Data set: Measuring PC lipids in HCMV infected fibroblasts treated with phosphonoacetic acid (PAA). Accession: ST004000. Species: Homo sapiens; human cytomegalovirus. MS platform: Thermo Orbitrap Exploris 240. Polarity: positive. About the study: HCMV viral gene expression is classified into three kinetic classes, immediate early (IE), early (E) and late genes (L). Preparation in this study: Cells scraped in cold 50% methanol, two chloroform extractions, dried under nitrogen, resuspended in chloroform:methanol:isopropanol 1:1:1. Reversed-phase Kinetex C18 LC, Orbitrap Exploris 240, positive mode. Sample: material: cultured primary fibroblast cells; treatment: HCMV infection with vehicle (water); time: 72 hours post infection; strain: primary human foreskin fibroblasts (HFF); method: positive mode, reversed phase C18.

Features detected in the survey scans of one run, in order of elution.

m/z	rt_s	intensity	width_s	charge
524.275	255	3.1e5	22	-
524.298	255	1.0e5	25	1
573.205	255	9.4e4	12	1
521.343	255	7.8e4	21	-
361.274	256	1.3e5	26	-
537.345	257	6.5e4	25	-
572.204	258	2.3e5	15	-
656.298	258	8.4e4	18	1
525.278	258	8.3e4	21	-
692.228	258	8.2e4	16	-
520.340	259	2.2e5	26	-
546.257	259	1.4e5	28	1
527.296	261	1.3e5	27	-
360.363	263	6.1e4	14	-
508.340	265	1.2e5	20	-
678.212	266	2.0e5	11	1
311.179	266	1.4e5	15	-
748.291	266	7.5e4	10	1
337.156	266	6.9e4	10	-
311.294	266	6.5e4	11	-
762.307	267	7.5e4	13	1
300.061	267	1.3e5	18	-
600.468	267	7.7e4	21	-
316.178	268	3.8e5	14	-
570.355	268	1.6e5	19	-
550.290	268	1.0e5	24	-
299.062	269	6.5e5	45	-
528.308	269	4.8e5	19	1
509.343	269	6.5e4	15	-
798.237	269	6.4e4	13	-
297.082	270	7.0e5	41	-
454.293	270	3.0e5	14	1
438.379	270	1.4e5	53	-
374.248	270	1.1e5	13	-
556.442	270	1.0e5	24	-
372.217	270	9.3e4	43	-
476.275	270	8.9e4	15	-
416.295	270	7.5e4	13	-
804.489	270	6.8e4	36	-
297.046	271	2.1e5	43	-
